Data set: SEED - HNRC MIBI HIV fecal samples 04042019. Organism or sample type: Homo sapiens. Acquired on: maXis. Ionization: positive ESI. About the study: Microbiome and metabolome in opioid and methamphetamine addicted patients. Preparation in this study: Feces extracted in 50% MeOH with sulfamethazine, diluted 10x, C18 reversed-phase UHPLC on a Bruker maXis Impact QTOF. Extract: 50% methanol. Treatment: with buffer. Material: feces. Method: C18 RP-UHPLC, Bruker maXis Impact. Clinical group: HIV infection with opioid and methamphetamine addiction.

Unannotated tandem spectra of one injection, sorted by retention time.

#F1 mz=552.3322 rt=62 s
mz: 137.098 154.125 172.135 210.082 216.096 228.094 246.103 247.105 363.197 364.204 381.208 382.210 383.203 385.200 399.218 400.220 403.197
intensity: 4 4 23 4 6 12 13 3 17 5 100 16 5 3 58 6 3

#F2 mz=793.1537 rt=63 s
mz: 137.098 154.124 155.127 172.135 173.138
intensity: 4 19 2 100 12

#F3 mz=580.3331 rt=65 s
mz: 194.116 216.055 216.099 217.099 256.090 409.207 410.210
intensity: 4 3 100 6 6 53 11

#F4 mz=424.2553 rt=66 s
mz: 137.097 154.124 155.126 172.134 173.136 194.117 210.081 216.102 217.101 228.091 246.099 363.199 381.212
intensity: 6 66 15 100 9 7 7 11 5 5 7 5 13

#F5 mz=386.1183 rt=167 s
mz: 211.086 212.075 214.032 223.088 228.031 237.103 238.106 263.119 285.071 338.151 339.152 340.112 386.117
intensity: 4 2 5 3 2 100 14 9 5 36 5 3 16

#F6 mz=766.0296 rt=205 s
mz: 86.098 171.078 173.130 174.133 189.090 201.125 202.125 217.082 302.173 425.737 426.239 558.315 660.844 661.340 692.996 693.325 759.694 760.025
intensity: 7 4 100 9 6 35 4 12 6 9 4 10 12 10 3 3 4 7

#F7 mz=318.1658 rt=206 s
mz: 145.016
intensity: 100

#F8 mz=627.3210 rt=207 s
mz: 86.099 129.101 133.085 136.074 169.136 479.995 541.010 542.020 569.315 570.323 623.057 624.038 625.041 627.320
intensity: 1 1 2 1 1 1 1 1 8 1 1 16 2 100

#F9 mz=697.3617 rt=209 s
mz: 70.065 84.046 86.098 141.067 159.078 171.116 175.113 199.107 200.144 227.068 257.127 355.201 373.206 549.838 613.876 697.361
intensity: 3 2 4 2 4 5 2 3 2 2 2 2 5 2 2 100

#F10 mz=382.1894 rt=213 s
mz: 72.083 89.062 111.046 156.138 157.141 162.022 183.149 188.036 287.148 337.085 347.169 348.171 349.181 375.200 382.188
intensity: 56 44 43 56 34 39 88 36 39 35 53 36 39 48 100

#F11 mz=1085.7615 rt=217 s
mz: 86.098 173.130 174.134 201.124 202.127 216.104 217.086 234.112 302.171 345.145 417.201 809.386 965.476 1036.236 1059.496 1081.514 1081.763 1085.762
intensity: 10 100 9 48 9 7 18 12 9 6 6 7 8 9 6 15 9 53

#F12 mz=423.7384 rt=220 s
mz: 69.036 89.062 99.045 129.057 133.089 139.083 155.072 166.089 177.114 180.138 259.122 287.149 305.155 331.174 349.183 375.202 391.190 393.210
intensity: 34 100 28 45 94 27 61 27 47 39 28 34 28 64 54 37 45 70

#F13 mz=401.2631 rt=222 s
mz: 80.056 87.046 89.062 102.069 115.960 124.081 131.068 133.087 134.091 155.100 177.114 221.139 233.071 240.113 251.081 277.096 293.144 381.204
intensity: 12 14 100 21 5 14 5 89 5 8 35 6 5 5 7 7 5 5

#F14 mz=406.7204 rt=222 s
mz: 89.062 103.041 133.087 177.116 178.124 221.141 292.203 406.719
intensity: 56 7 45 13 9 7 15 100

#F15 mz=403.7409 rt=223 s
mz: 89.061 102.070 117.092 122.071 124.081 131.071 133.088 144.080 177.115 233.073
intensity: 82 23 9 18 12 8 100 11 44 17

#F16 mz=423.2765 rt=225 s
mz: 73.029 87.044 89.061 102.070 124.081 131.072 133.087 134.093 144.079 146.096 177.113 221.139 277.096 287.154 375.198 391.197 403.208 419.227
intensity: 5 8 99 16 20 5 100 10 21 6 53 12 5 4 5 5 5 4

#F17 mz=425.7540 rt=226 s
mz: 87.047 89.061 102.069 120.081 124.081 133.087 134.090 144.078 146.094 166.092 168.108 177.114 221.108 221.138 233.073 261.130 331.167 347.170
intensity: 12 80 10 6 17 100 7 22 9 5 5 52 22 8 7 6 5 4

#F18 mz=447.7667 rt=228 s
mz: 80.056 87.046 89.062 90.065 102.070 124.082 133.088 134.092 144.078 146.097 155.100 166.092 175.096 177.113 178.117 188.104 221.142 261.130
intensity: 10 7 89 9 8 9 100 5 23 4 6 5 5 48 7 4 10 4

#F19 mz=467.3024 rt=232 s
mz: 73.030 80.056 87.044 89.061 102.069 124.082 131.072 133.087 134.092 144.078 156.078 166.089 175.099 177.114 178.119 221.138 344.173 345.175
intensity: 5 11 5 77 13 13 5 100 12 29 6 9 5 61 6 17 16 6

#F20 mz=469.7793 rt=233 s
mz: 80.057 84.085 87.046 89.062 102.069 124.081 131.072 133.087 134.092 144.079 166.090 177.114 189.046 221.139 305.160 344.173 345.179 468.253
intensity: 7 5 10 72 22 12 5 100 6 12 8 31 5 8 5 22 16 6

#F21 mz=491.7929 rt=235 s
mz: 73.030 80.056 87.046 89.062 90.066 102.069 124.083 133.087 134.091 144.078 155.101 166.091 177.114 178.118 221.139 277.095 375.200 391.197
intensity: 5 5 8 83 6 12 13 100 9 27 6 11 59 10 17 5 4 4

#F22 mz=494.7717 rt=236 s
mz: 89.062 103.041 129.104 133.087 134.089 144.079 166.091 177.113 199.096 221.137 243.124 437.236 491.769 492.265 494.771
intensity: 18 4 2 24 7 8 8 16 2 4 3 3 3 4 100

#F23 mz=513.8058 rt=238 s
mz: 87.046 89.062 102.069 112.076 124.083 133.087 134.091 144.078 146.096 155.100 166.091 177.114 210.117 221.139 396.328 414.337 494.295 495.297
intensity: 8 72 15 13 12 100 10 24 10 9 23 66 8 12 34 12 43 15

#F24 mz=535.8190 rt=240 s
mz: 80.055 87.047 89.062 102.069 124.082 131.072 133.088 134.090 144.078 146.095 155.100 166.091 177.114 178.120 188.105 221.139 375.201 516.272
intensity: 9 6 87 9 18 10 100 6 29 6 8 15 67 5 10 15 6 9

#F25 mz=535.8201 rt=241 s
mz: 87.046 89.061 90.064 102.070 124.081 129.101 131.072 133.087 134.089 144.078 166.091 175.097 177.113 178.116 188.103 210.118 221.141 516.274
intensity: 10 72 6 17 15 6 9 100 9 15 11 5 43 5 5 5 15 15

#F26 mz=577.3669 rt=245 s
mz: 87.047 89.062 102.069 120.080 124.082 131.071 133.087 144.079 146.094 155.102 166.092 175.099 177.114 188.104 199.130 221.140 265.163 569.320
intensity: 6 57 19 5 10 5 100 25 6 6 6 7 53 7 5 18 5 5

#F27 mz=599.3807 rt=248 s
mz: 89.061 102.069 133.087 144.079 155.102 166.090 177.114 221.141 345.181 346.184 347.189 470.265 471.269 472.271 473.275 595.351 596.353 597.355
intensity: 8 4 12 3 3 3 7 3 25 28 7 28 81 19 3 3 100 32

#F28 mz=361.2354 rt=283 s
mz: 216.080 219.090 243.092 244.097 332.123 343.124 344.123 358.132 359.139 361.236
intensity: 14 9 100 16 10 70 33 17 19 81

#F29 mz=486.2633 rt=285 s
mz: 140.108 180.101 182.083 285.127 286.135 301.155 303.164 329.152 345.147 346.151 347.155 359.161 361.176 362.181 427.259 430.337 484.383 486.259
intensity: 13 13 22 10 9 14 7 20 20 37 5 9 81 17 7 6 8 100

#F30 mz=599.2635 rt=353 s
mz: 133.086 142.939 311.128 312.133 313.127 329.135 582.414 599.264
intensity: 3 18 100 20 11 3 2 6

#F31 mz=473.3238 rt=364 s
mz: 311.125 471.308 473.323
intensity: 6 13 100

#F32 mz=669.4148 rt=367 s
mz: 133.088 166.087 175.097 611.252 650.210 669.417
intensity: 2 1 1 1 1 100

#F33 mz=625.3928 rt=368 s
mz: 393.971 455.988 475.992 477.990 540.006 541.010 558.015 622.028 623.031 625.392
intensity: 4 2 4 5 13 2 4 100 27 17

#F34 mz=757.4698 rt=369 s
mz: 89.061 133.087 757.470
intensity: 1 2 100

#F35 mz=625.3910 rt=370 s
mz: 393.972 455.989 475.995 477.990 540.007 541.008 558.017 622.028 623.032 625.392
intensity: 3 2 3 5 12 2 4 100 26 18

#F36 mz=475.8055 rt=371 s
mz: 89.062 133.087 147.082 177.113 191.108 259.208 261.132 305.157 349.182 377.189 393.211 394.212 407.204 421.214 437.238 438.241 451.231 465.247
intensity: 100 78 71 40 40 12 35 47 44 17 50 14 22 13 83 14 35 19

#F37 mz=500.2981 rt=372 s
mz: 89.062 133.087 144.078 147.082 166.091 177.113 191.108 221.139 305.158 349.183 393.210 437.234 451.230 481.262 482.266 495.258 497.288 500.295
intensity: 10 13 3 3 3 5 2 2 4 5 6 8 3 9 3 6 3 100

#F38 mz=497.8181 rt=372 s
mz: 89.062 102.070 133.088 144.078 147.081 173.096 177.112 191.107 305.159 349.183 393.209 421.220 437.235 451.231 481.263 482.263 495.257 496.258
intensity: 91 18 100 28 50 19 49 20 22 28 45 16 60 23 61 17 36 23

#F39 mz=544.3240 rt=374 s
mz: 90.057 91.060 95.087 109.102 183.176 254.213 272.223 273.226 274.229 544.323
intensity: 74 3 2 3 12 2 100 18 2 11

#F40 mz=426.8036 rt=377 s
mz: 90.056 223.138 241.148 259.159 266.180 267.185 272.224 284.191 285.194 302.201 303.205 310.171 311.174 320.212 328.181 329.184 346.190 399.214
intensity: 47 13 14 22 57 11 13 87 15 74 14 73 15 14 100 20 21 12

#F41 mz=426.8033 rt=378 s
mz: 90.056 223.137 241.150 259.159 266.180 267.182 272.224 284.191 285.194 302.202 303.202 310.170 311.173 320.211 328.180 329.185 346.191 399.216
intensity: 49 9 17 16 52 7 10 84 21 72 10 66 17 15 100 23 25 11

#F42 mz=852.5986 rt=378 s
mz: 272.223 310.170 311.127 316.187 328.181 329.185 346.192 399.218 493.405 511.416 537.395 581.384 582.387 583.390 599.393 757.470 758.477
intensity: 2 9 3 100 17 2 5 7 2 2 5 75 26 5 4 9 3

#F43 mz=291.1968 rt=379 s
mz: 81.999 90.056 95.088 112.039 128.003 217.052 223.139 241.149 242.152 243.163 254.211 259.159 261.175 266.179 267.176 277.168 284.191 285.196
intensity: 7 11 10 17 9 7 20 26 6 8 11 22 7 46 6 14 100 9

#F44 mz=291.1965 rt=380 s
mz: 81.997 84.961 112.038 128.006 142.992 146.013 160.999 223.137 241.150 243.165 259.160 261.170 264.166 266.180 267.184 282.179 284.190 285.194
intensity: 10 11 13 17 12 15 10 15 34 11 40 16 16 90 17 13 100 15

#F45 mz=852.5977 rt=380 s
mz: 272.222 310.172 311.128 316.187 328.181 329.186 346.192 399.217 511.415 537.393 581.384 582.387 583.389 599.393 757.471 758.470
intensity: 3 8 5 100 17 3 5 7 2 4 70 26 5 4 10 4

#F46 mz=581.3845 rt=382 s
mz: 254.216 266.181 284.189 294.205 302.202 303.203 310.169 311.127 311.170 316.186 320.211 328.181 329.181 346.191 399.217 493.406 537.396 579.351
intensity: 7 15 38 15 27 7 52 13 10 16 10 100 21 28 22 9 8 22

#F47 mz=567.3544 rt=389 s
mz: 184.073 567.350
intensity: 3 100

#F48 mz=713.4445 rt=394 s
mz: 133.087 713.444
intensity: 1 100

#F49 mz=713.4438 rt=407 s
mz: 89.063 102.068 124.081 133.088 144.077 146.096 166.091 177.113 232.127 247.209 323.271 407.198 451.236 452.236 683.397 683.737 711.068 713.443
intensity: 1 1 3 2 3 1 2 4 1 2 1 1 2 1 3 2 1 100

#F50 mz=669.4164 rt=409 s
mz: 87.047 89.062 121.066 133.088 144.078 166.091 177.114 247.210 265.162 639.371 639.721 640.365 669.415
intensity: 2 3 2 3 2 2 3 4 2 3 2 2 100

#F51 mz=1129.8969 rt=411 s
mz: 149.134 163.150 169.123 177.165 191.181 195.139 209.155 223.170 245.228 249.186 263.202 323.274 341.285 342.288 359.295 360.299 361.302
intensity: 3 2 2 3 2 3 2 2 2 3 3 5 14 4 100 27 4

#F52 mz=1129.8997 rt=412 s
mz: 149.134 163.150 169.124 177.165 195.140 209.155 223.171 245.228 249.186 263.202 323.275 341.285 342.288 359.296 360.299 361.302
intensity: 3 3 2 2 3 3 3 2 3 3 5 14 4 100 26 4

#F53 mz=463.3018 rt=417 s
mz: 215.095 337.156 397.239 399.248 415.257 416.258 419.250 420.256 421.266 422.269 433.263 434.271 451.272 463.303
intensity: 2 2 7 2 12 3 9 3 7 2 12 3 11 100

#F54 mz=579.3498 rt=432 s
mz: 343.222 579.349
intensity: 8 100

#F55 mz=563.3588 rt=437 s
mz: 128.952 133.089 144.077 177.114 221.142 560.831 563.359
intensity: 3 13 5 7 6 3 100

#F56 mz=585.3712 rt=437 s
mz: 89.062 133.088 144.077 166.091 541.850 582.382 583.372 585.373
intensity: 10 16 8 8 6 13 9 100

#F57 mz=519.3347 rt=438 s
mz: 89.061 128.952 133.088 177.115 178.118 221.134 481.265 517.373 519.331
intensity: 8 4 9 5 3 3 4 4 100

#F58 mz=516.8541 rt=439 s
mz: 89.062 124.084 133.087 177.113 437.242
intensity: 98 74 100 79 52

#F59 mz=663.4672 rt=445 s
mz: 89.062 117.093 133.088 151.090 262.925 277.218 663.462
intensity: 4 7 9 4 4 4 100

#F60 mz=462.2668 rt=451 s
mz: 165.095 177.094 208.046 209.047 416.267 444.257 445.263 446.267 462.268
intensity: 4 3 26 5 4 69 24 6 100

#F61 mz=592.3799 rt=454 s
mz: 110.106 133.089 592.378
intensity: 5 8 100

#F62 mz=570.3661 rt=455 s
mz: 144.079 567.355 570.368
intensity: 5 8 100

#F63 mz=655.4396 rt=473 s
mz: 102.064 124.082 128.954 188.106 313.277 325.271 653.428 655.443
intensity: 5 4 4 7 5 4 6 100

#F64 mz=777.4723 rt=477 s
mz: 89.060 133.087 144.079 166.093 175.133 177.114 190.118 403.284 777.479
intensity: 5 10 6 4 4 5 5 17 100

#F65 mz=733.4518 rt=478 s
mz: 133.088 166.091 177.116 354.081 370.109 733.450
intensity: 5 5 5 4 4 100

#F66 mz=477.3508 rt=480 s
mz: 249.105 251.047 252.051 307.110 308.114 323.250 363.174 364.181 419.235 459.344 460.348 461.341 477.349
intensity: 4 35 9 33 7 8 25 8 5 100 44 10 57

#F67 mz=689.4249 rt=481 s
mz: 80.058 124.082 403.283 552.536 670.467 686.378 689.422
intensity: 3 10 5 7 3 3 100

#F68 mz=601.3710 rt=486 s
mz: 601.369
intensity: 100

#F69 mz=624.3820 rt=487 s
mz: 393.970 455.990 475.996 477.991 540.006 558.017 622.029
intensity: 2 3 2 5 11 4 100

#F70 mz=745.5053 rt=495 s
mz: 89.061 102.069 117.092 124.083 133.086 144.078 233.172 264.926 309.275 310.288 745.508
intensity: 4 1 3 2 7 3 2 1 2 2 100

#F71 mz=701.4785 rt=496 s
mz: 117.092 133.084 144.078 146.095 175.136 177.112 184.075 185.078 314.923 564.530 701.481
intensity: 1 2 1 1 1 1 25 1 1 1 100

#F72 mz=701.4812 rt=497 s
mz: 89.061 117.096 133.087 166.094 175.133 177.115 184.074 185.077 188.103 276.152 309.283 701.480
intensity: 2 1 2 2 1 3 26 2 1 1 1 100

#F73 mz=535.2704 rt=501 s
mz: 223.063 435.215 435.255 447.212 461.241 506.228 507.275 508.284 510.299 535.271
intensity: 2 2 5 8 3 2 11 3 4 100

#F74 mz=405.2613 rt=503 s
mz: 184.888 321.208 339.218 360.328 405.260
intensity: 4 7 12 11 100
